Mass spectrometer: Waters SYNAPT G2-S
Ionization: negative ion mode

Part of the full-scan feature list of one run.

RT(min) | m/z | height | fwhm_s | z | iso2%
5.74 | 467.208 | 5.4e3 | 4 | - | -
5.81 | 391.193 | 5.6e3 | 4 | 1 | -
5.83 | 363.014 | 1.7e4 | 12 | 1 | 9
5.83 | 269.174 | 6.2e3 | 4 | - | -
5.84 | 201.112 | 1.1e5 | 5 | 1 | -
5.84 | 387.198 | 1.2e4 | 4 | 1 | 3
5.84 | 335.019 | 8.8e3 | 12 | 1 | -
5.84 | 198.112 | 6.5e3 | 5 | - | -
5.84 | 283.059 | 5.3e3 | 12 | 1 | 19
5.86 | 703.357 | 2.4e4 | 6 | 1 | 9
5.86 | 445.109 | 1.8e4 | 5 | - | -
5.86 | 256.154 | 7.7e3 | 4 | - | -
5.86 | 513.064 | 5.7e3 | 18 | 1 | 13
5.89 | 290.998 | 1.2e4 | 11 | 1 | 10
5.92 | 439.182 | 5.7e3 | 3 | 1 | 24
5.92 | 320.147 | 4.9e3 | 3 | - | -
5.94 | 201.112 | 2.3e5 | 4 | 1 | 1
5.94 | 139.112 | 1.3e4 | 4 | 1 | -
5.94 | 433.108 | 1.3e4 | 3 | - | -
5.94 | 223.094 | 1.1e4 | 4 | - | -
5.96 | 487.082 | 3.3e4 | 4 | 1 | -
5.96 | 589.104 | 5.6e3 | 4 | 1 | -
5.98 | 431.187 | 1.1e4 | 4 | 1 | -
5.98 | 199.133 | 7.2e3 | 6 | 1 | -
5.99 | 360.144 | 9.6e3 | 12 | 1 | 6
5.99 | 413.213 | 8.8e3 | 3 | - | -
5.99 | 364.993 | 5.1e3 | 10 | 1 | 8
6.04 | 389.213 | 4.5e4 | 4 | 1 | -
6.04 | 387.198 | 3.1e4 | 8 | 1 | -
6.04 | 348.998 | 5.4e3 | 8 | - | -
6.18 | 459.087 | 9.1e3 | 4 | 1 | -
6.21 | 242.137 | 8.3e3 | 5 | - | -
6.23 | 401.212 | 1.2e4 | 4 | - | -
6.26 | 286.163 | 3.6e4 | 5 | 1 | -
6.26 | 408.161 | 3.5e4 | 4 | - | -
6.27 | 271.059 | 5.8e4 | 5 | 1 | -
6.27 | 360.144 | 2.3e4 | 5 | 1 | -
6.29 | 304.145 | 3.5e4 | 3 | - | -
6.31 | 355.136 | 1.2e5 | 3 | 1 | -
6.31 | 351.014 | 1.5e4 | 9 | 1 | 5
6.31 | 203.127 | 8.5e3 | 3 | - | -
6.32 | 198.112 | 1.1e4 | 3 | - | -
6.34 | 461.102 | 4.2e4 | 3 | 1 | -
6.34 | 285.074 | 1.1e4 | 3 | - | -
6.36 | 446.112 | 5.5e3 | 3 | - | -
6.36 | 331.136 | 5.3e3 | 4 | - | -
6.36 | 525.226 | 5.1e3 | 4 | 1 | -
6.39 | 415.192 | 3.5e5 | 5 | 1 | 3
6.39 | 337.035 | 6.7e4 | 8 | 1 | 5
6.39 | 387.161 | 8.0e3 | 5 | - | -
6.41 | 269.043 | 4.4e4 | 4 | 1 | -
6.41 | 241.085 | 5.2e3 | 11 | - | -
6.44 | 302.104 | 2.5e4 | 6 | 1 | 5
6.44 | 290.141 | 1.8e4 | 4 | 1 | -
6.46 | 401.213 | 5.3e3 | 6 | - | -
6.46 | 283.059 | 5.3e3 | 3 | - | -
6.47 | 321.041 | 7.0e5 | 10 | 1 | 4
6.49 | 415.228 | 6.5e3 | 7 | - | -
6.49 | 665.067 | 5.4e3 | 8 | 1 | 15
6.51 | 487.082 | 1.2e4 | 3 | 1 | -
6.51 | 364.993 | 8.2e3 | 9 | 1 | 6
6.52 | 569.325 | 9.3e4 | 4 | - | -
6.52 | 329.157 | 5.5e4 | 3 | 1 | -
6.52 | 351.051 | 9.5e3 | 8 | 1 | 7
6.52 | 377.065 | 7.9e3 | 6 | 1 | 6
6.52 | 253.143 | 6.8e3 | 3 | - | -
6.54 | 955.440 | 6.9e3 | 3 | 1 | -
6.54 | 263.003 | 6.4e3 | 9 | 1 | 10
6.56 | 305.158 | 1.1e4 | 3 | - | -
6.56 | 401.177 | 5.9e3 | 3 | - | -
6.58 | 376.139 | 8.8e3 | 6 | 1 | 7
6.58 | 212.128 | 6.2e3 | 7 | - | -
6.59 | 383.167 | 4.0e4 | 5 | 1 | -
6.59 | 229.016 | 2.0e4 | 11 | 1 | 5
6.59 | 371.130 | 1.8e4 | 4 | - | -
6.59 | 387.198 | 1.4e4 | 5 | 1 | -
6.59 | 317.157 | 5.2e3 | 5 | - | -
6.64 | 348.999 | 3.8e5 | 10 | 1 | 4
6.64 | 269.044 | 1.6e5 | 9 | 1 | 2
6.64 | 327.215 | 5.7e3 | 5 | 1 | -
6.66 | 183.102 | 9.4e3 | 3 | - | -
6.67 | 244.154 | 2.6e4 | 3 | 1 | -
6.67 | 431.131 | 1.1e4 | 3 | - | -
6.67 | 201.112 | 7.6e3 | 4 | - | -
6.67 | 415.229 | 7.0e3 | 4 | - | -
6.67 | 116.035 | 6.0e3 | 3 | - | -
6.71 | 481.202 | 1.4e4 | 3 | - | -
6.71 | 410.124 | 7.5e3 | 4 | - | -
6.72 | 224.128 | 6.2e3 | 5 | 1 | -
6.76 | 415.193 | 1.0e4 | 3 | - | -
6.78 | 317.158 | 3.3e4 | 4 | 1 | -
6.78 | 553.331 | 8.2e3 | 5 | 1 | -
6.80 | 461.140 | 9.9e3 | 4 | - | -
6.80 | 337.036 | 5.4e3 | 10 | 1 | -
6.82 | 329.230 | 1.7e4 | 4 | 1 | -
6.86 | 379.172 | 1.1e4 | 5 | 1 | -
6.87 | 353.030 | 1.2e4 | 10 | 1 | 7
6.87 | 226.144 | 5.8e3 | 5 | 1 | -
6.89 | 224.128 | 2.7e4 | 4 | - | -
6.89 | 401.213 | 7.5e3 | 4 | 1 | -
